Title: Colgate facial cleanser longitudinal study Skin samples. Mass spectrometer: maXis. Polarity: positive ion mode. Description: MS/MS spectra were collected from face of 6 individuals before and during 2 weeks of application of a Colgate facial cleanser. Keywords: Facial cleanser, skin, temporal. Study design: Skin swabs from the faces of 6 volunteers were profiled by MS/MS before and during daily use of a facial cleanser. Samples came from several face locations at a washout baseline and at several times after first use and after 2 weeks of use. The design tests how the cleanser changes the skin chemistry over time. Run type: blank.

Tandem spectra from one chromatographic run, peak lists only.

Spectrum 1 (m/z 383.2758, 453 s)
mz,intensity
383.2770,100
381.2320,12
364.3247,15
340.1867,7
267.1174,16
265.1768,14
244.8755,7
197.0806,7
128.0713,12
116.0562,14

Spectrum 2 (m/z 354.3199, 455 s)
mz,intensity
354.3152,87
349.6596,8
349.3129,8
335.2978,33
332.3032,35
331.3029,100
313.1685,8
311.1349,13
231.1164,23
213.0011,16
190.0460,11
167.1088,24
164.1185,24

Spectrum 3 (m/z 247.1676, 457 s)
mz,intensity
124.0884,100

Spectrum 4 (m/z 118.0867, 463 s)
mz,intensity
118.0869,100
118.0472,15
117.9799,14

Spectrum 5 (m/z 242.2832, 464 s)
mz,intensity
242.2870,100
226.1770,8
209.1639,8
205.2083,6
200.2004,4
196.0945,4
184.8851,6
153.1243,7
119.0875,9
106.9502,7
97.1025,8

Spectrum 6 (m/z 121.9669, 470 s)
mz,intensity
121.9677,100
103.9566,20
94.0644,9

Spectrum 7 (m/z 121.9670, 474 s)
mz,intensity
121.9670,100
103.9557,18

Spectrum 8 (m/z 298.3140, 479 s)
mz,intensity
261.1085,3
258.2696,2
257.2677,19
256.2651,100
239.2482,2
239.2313,2
180.0731,3
115.0762,4
100.0769,4
95.0869,2

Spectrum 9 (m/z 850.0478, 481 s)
mz,intensity
850.0473,33
846.6129,9
809.0040,37
808.0034,100
807.8171,9
675.9825,23
589.3315,8
563.9589,18
552.0104,7
537.2961,9
523.9617,13
439.9932,8
431.9529,7
385.2130,8
338.9366,7
319.9369,9
299.9289,11
287.9942,7
247.9350,12
228.9118,7
226.9222,7
148.0534,10

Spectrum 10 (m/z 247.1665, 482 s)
mz,intensity
247.1688,99
230.1470,7
206.1376,15
125.0901,4
124.0875,100

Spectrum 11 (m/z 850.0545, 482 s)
mz,intensity
850.0554,41
848.0614,7
808.9918,8
808.0031,100
693.9810,7
675.9689,19
665.3432,6
655.9626,8
600.9070,8
587.4606,7
583.9866,8
581.9709,8
472.9676,10
471.9652,17
451.9655,7
363.2205,7
342.7736,7
254.9717,11
253.1857,6
250.9120,22
247.9311,17
232.9261,11

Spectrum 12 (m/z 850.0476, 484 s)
mz,intensity
850.0413,58
809.0034,13
808.0085,100
805.5587,9
776.5822,7
693.3996,7
678.1464,7
675.9767,13
657.9623,11
548.9619,7
543.9599,13
523.9771,9
452.9476,9
420.2417,7
368.9895,11
319.9442,7
308.0287,7
297.2373,8
287.1006,7
241.9506,7
175.9889,7
174.0003,7

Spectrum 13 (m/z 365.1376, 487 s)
mz,intensity
363.2490,78
324.8968,97
293.1437,72
231.1310,33
117.0935,100

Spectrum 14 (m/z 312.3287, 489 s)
mz,intensity
312.3255,100
271.2873,12
270.2798,15
241.0630,17
174.1085,16
131.0720,20
95.0860,27

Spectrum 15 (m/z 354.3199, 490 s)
mz,intensity
354.3186,91
352.2101,8
332.3088,19
331.2993,100
315.2792,10
313.2898,29
293.1768,3
279.1391,8
259.2272,6
240.7516,6
235.2509,14
225.0494,5
179.1066,11
153.0884,10
143.0841,14
127.0959,16
124.0879,13
117.1448,5
117.0733,17
99.0637,14
75.0232,7

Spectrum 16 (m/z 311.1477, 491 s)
mz,intensity
309.3177,21
308.9023,27
271.2937,27
270.2823,100
253.2497,8
240.2412,38
237.1137,23
233.1513,23

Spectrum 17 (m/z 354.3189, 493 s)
mz,intensity
354.3166,82
332.3056,16
331.7943,6
331.3059,100
330.8106,3
314.9847,14
313.2875,11
313.1483,6
307.9121,12
303.3040,8
285.2686,20
276.9272,12
254.1494,14
226.9582,10
181.0835,20
131.0841,15

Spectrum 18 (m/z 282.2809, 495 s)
mz,intensity
264.2746,55
243.2279,89
184.1048,100
82.9452,83

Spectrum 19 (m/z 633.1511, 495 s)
mz,intensity
633.1509,100
631.5253,11
631.4074,12
375.0921,14
373.0934,17
361.0328,15
357.0728,11
337.1516,15
301.0601,14
299.0803,12
270.9741,13
229.1724,11
224.0661,12
223.0671,24
219.0383,12
214.1174,21
196.8663,10
191.1104,12
176.1321,12
173.0808,13
167.0551,19
129.0221,15

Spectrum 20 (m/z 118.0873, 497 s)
mz,intensity
118.0883,100
108.9442,11
98.9531,15

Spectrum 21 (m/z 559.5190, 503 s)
mz,intensity
559.5225,100
557.3893,5
553.4839,4
539.3764,3
507.2279,6
378.9615,4
355.1952,4
333.1681,5
315.1523,5
299.0545,6
230.0967,4
212.0986,4
157.1360,2

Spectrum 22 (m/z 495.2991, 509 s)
mz,intensity
495.3029,100
493.2547,7
492.4639,9
491.7121,3
475.3010,8
465.7870,7
407.2167,5
370.0371,10
353.2635,13
295.0105,3
270.3116,9
211.0303,9
126.0526,11

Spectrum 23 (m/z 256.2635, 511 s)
mz,intensity
256.2625,100
173.1050,17
159.0652,17
121.1028,25

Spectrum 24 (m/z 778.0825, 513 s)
mz,intensity
737.0533,14
736.0353,67
717.4847,15
693.9862,100
609.3369,13
606.8081,18
541.9677,22
503.1040,14
502.1974,20
430.9527,14
361.0302,15
313.1799,17
311.2920,18
302.9333,17
266.0322,16
265.0207,15
236.9612,18
233.9865,14
175.1351,13
173.1173,14
117.0930,28
83.0899,20

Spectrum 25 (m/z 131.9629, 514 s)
mz,intensity
131.9664,10
123.9652,7
122.1510,3
122.0630,5
121.9676,100
120.9325,8

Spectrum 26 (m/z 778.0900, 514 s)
mz,intensity
775.5630,19
775.4838,17
737.0540,34
736.0373,56
693.9893,100
593.0145,27
561.9648,27
447.2910,18
445.1351,21
393.3025,17
389.0048,20
385.2347,17
373.0905,18
371.1046,21
365.2417,17
355.0706,43
337.9367,18
325.1447,16
297.2844,19
285.0082,21
225.9305,17
87.0449,21

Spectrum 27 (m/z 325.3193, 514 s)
mz,intensity
323.2149,5
285.2975,41
284.2925,100
262.8749,10
261.1544,23
226.1884,14
125.1361,23

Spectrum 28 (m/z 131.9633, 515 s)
mz,intensity
121.9672,100

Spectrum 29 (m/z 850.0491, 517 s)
mz,intensity
850.0475,50
810.0016,6
809.0045,8
808.0002,100
709.1638,4
695.9849,4
675.9620,7
655.9651,5
568.9802,4
563.9634,11
488.3860,4
472.9479,4
357.9570,5
327.9916,4
319.9292,5
319.2371,5
278.9511,4
267.0222,5
175.9864,4
167.1196,5
123.1207,4
101.0587,4

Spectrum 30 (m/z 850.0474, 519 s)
mz,intensity
850.0408,33
810.0001,8
809.0049,21
808.0056,100
676.0384,5
675.9758,8
627.9705,5
583.9871,5
563.9720,5
543.9896,11
471.9629,5
433.9551,5
431.9470,7
411.9352,5
359.9544,4
339.9390,8
319.9385,9
283.2654,5
275.1638,5
250.9080,6
227.9304,4
153.0650,5

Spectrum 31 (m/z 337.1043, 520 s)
mz,intensity
321.3148,100
306.9268,82
209.1134,72
187.0076,78
163.1495,82
159.0460,72
153.1622,68
135.1186,36

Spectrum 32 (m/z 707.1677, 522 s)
mz,intensity
707.1677,100
705.5178,6
705.3019,6
447.1226,6
446.1194,10
432.0802,5
431.0821,9
376.1004,9
373.1021,25
372.0907,6
371.1068,14
357.0766,7
355.0682,12
353.7923,6
337.1062,7
315.9400,7
302.0715,8
301.0686,6
299.0614,6
287.0071,9
278.1822,6
232.1623,7

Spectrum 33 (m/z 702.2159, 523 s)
mz,intensity
446.1188,28
445.1236,74
431.0933,30
430.0913,21
429.0867,73
373.0951,24
372.0995,26
371.0993,100
361.0266,30
359.0325,56
356.0754,24
355.0731,59
344.9829,20
299.0598,87
298.0834,22
297.0840,55
286.0076,24
281.0502,22
225.0629,26
225.0387,42
223.0675,28
207.0339,26

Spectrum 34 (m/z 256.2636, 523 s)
mz,intensity
256.2639,100
111.0820,14

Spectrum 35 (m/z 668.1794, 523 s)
mz,intensity
497.2787,19
432.0855,23
430.0912,51
429.0911,100
387.9484,20
361.0259,19
360.0283,33
359.0333,83
357.0627,23
355.0677,25
350.1627,22
303.0241,22
301.7350,28
295.0994,38
285.1824,22
285.0049,29
281.0509,19
241.0919,20
215.9659,23
167.0624,18
115.0757,26
87.0436,20

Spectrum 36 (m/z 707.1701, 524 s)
mz,intensity
707.1691,100
703.6090,16
703.4753,18
621.4075,14
579.9935,25
446.1049,14
429.0728,17
389.1902,18
374.1049,19
373.0954,26
371.1043,20
337.1076,15
300.0565,16
299.0671,21
291.2182,28
288.0179,20
267.1237,15
233.1745,30
226.0365,22
175.1378,52
117.0927,32
115.0777,13

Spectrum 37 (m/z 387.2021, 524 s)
mz,intensity
385.3450,49
385.2984,51
344.9971,52
283.1551,83
251.9774,17
241.0730,76
237.1118,44
125.0231,100

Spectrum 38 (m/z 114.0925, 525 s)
mz,intensity
114.0920,100
102.0060,10
99.0025,9

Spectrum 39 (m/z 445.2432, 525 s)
mz,intensity
445.2464,100
443.3555,14
443.2999,10
430.0888,16
386.9125,7
360.0221,6
359.0302,13
341.1725,6
279.0843,5
259.0409,10
225.0408,10
197.0880,6
138.1022,14
112.0848,17

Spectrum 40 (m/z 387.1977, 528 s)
mz,intensity
385.3095,100
385.2423,43
385.1748,52
371.3457,38
341.1903,82
328.2151,65
272.2111,49
190.0634,51
155.0703,76
115.0785,76

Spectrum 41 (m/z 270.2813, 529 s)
mz,intensity
270.2777,100
251.1331,19
230.2511,17
217.1156,14
211.2127,18
207.1744,17
188.1973,5
137.0925,23

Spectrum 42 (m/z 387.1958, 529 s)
mz,intensity
385.3040,18
385.2574,100
385.1622,37
367.3385,41
327.2996,45
327.0119,17
281.1986,30
250.9940,32

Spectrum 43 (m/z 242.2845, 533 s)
mz,intensity
242.2879,100
240.2297,15
155.1089,17
137.0945,13

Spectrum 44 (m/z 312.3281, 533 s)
mz,intensity
312.3302,100
310.3101,10
295.2990,7
283.1077,7
276.2037,6
275.2018,8
271.2834,7
270.2763,14
267.1175,7
255.1723,5
253.1717,8
247.1725,10
195.1368,11
165.1595,3
165.0892,6
124.0502,6
111.0805,10

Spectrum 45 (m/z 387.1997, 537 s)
mz,intensity
387.2040,100
385.2920,24
385.2654,19
385.2269,10
369.1985,7
341.1872,19
289.1367,5
285.0334,15
256.1197,12
255.1187,13
219.1326,15
194.0684,15
123.0470,17
97.0627,18

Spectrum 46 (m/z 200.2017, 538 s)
mz,intensity
200.2013,100
88.0775,17

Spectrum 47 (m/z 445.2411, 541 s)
mz,intensity
445.2400,100
443.3397,39
443.2187,8
429.0926,11
428.3899,10
426.3309,12
389.0670,9
387.0178,16
360.0157,7
359.0298,11
289.0862,13
274.8315,14
273.1779,8
263.2386,20
253.2119,12
177.0258,11

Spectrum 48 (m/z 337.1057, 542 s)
mz,intensity
335.3351,56
335.2129,66
322.3245,56
321.3346,70
303.3061,66
291.2512,51
291.1535,34
265.1478,100
174.1004,46
121.1083,75

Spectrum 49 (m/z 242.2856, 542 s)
mz,intensity
225.2067,62
183.1766,80
183.1040,93
129.0639,89
125.0607,100

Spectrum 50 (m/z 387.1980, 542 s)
mz,intensity
387.2034,100
385.2964,42
385.2588,18
385.2340,17
385.1870,12
344.1690,10
341.1958,12
339.3340,13
277.2531,13
271.1304,19
183.0732,15
163.0785,21
137.0639,13

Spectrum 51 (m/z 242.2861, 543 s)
mz,intensity
242.2854,100
232.9002,11
223.1660,11
207.1326,13

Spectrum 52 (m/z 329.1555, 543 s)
mz,intensity
329.1577,100
327.2476,12
270.2730,9
239.2049,16
207.1010,18
183.1026,20

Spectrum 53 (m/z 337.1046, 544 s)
mz,intensity
337.1047,100
335.3080,7
335.2531,9
335.1765,6
335.1209,8
321.3159,30
319.2601,2
318.9573,6
318.2026,3
318.1512,8
303.2944,10
279.1609,15
237.2269,10
156.1781,11
133.0584,9
125.1282,9
121.0651,8

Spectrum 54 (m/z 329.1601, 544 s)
mz,intensity
329.1601,100
327.2580,16
321.9939,15
294.2004,21
275.1534,44
270.2947,69
237.1779,28
181.1302,43
179.1130,31
167.1082,33
157.0880,42

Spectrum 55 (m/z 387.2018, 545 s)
mz,intensity
387.2060,100
385.2882,10
385.2441,62
385.1885,26
284.1552,18
281.0396,15
268.2632,26
220.0275,17
200.2056,27
181.9285,4
111.0800,38
98.1022,32

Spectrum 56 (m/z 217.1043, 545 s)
mz,intensity
217.1075,100
199.0997,32
174.0818,17

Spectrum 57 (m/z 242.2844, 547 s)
mz,intensity
242.2874,100
97.1004,19

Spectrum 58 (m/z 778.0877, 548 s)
mz,intensity
778.0856,38
736.0322,23
694.9941,18
693.9904,100
561.9690,12
541.9587,7
504.1194,12
503.1015,8
447.1318,11
445.1428,9
445.1151,17
373.0993,12
373.0812,12
371.0997,28
357.0710,8
356.0701,11
355.0671,18
299.0724,13
284.9989,11
281.0547,12
175.1307,8
111.1168,7

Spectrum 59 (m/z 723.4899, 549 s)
mz,intensity
685.4276,21
665.4642,19
664.4576,76
663.4532,100
609.3983,4
608.3890,14
607.3943,39
553.3500,6
552.3309,13
551.3256,36
496.2652,15
495.2659,53
440.2042,11
439.2025,38
383.1408,19
327.0802,20
307.1147,4
251.0453,6
233.1702,11
157.1274,5
117.0925,10
101.0969,6

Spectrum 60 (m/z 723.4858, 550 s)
mz,intensity
686.4505,5
685.4263,19
665.4622,14
664.4563,52
663.4521,100
608.3919,15
607.3943,29
553.3252,3
552.3269,19
551.3315,31
497.2665,4
496.2729,17
495.2639,51
440.2100,7
439.2025,37
384.1406,9
383.1394,28
327.0761,21
295.2251,3
251.0443,9
233.1682,3
175.1318,3

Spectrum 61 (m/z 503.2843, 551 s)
mz,intensity
503.2906,100
501.3388,11
499.3284,10
496.9027,8
481.3808,14
459.2955,10
399.2858,6
377.1730,20
312.9882,5
276.2444,10
266.0606,13
249.1458,15
233.1154,20

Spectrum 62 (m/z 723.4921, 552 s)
mz,intensity
686.4473,5
685.4357,10
665.4681,8
664.4589,40
663.4545,100
609.3965,6
608.3953,17
607.3925,38
552.3205,8
551.3293,39
497.2833,5
496.2716,17
495.2683,64
440.2039,15
439.2042,29
384.1459,7
383.1467,21
328.0808,6
327.0745,15
251.0465,5
175.1372,5
117.0936,4

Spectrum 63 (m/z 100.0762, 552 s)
mz,intensity
100.0750,100
99.0524,16
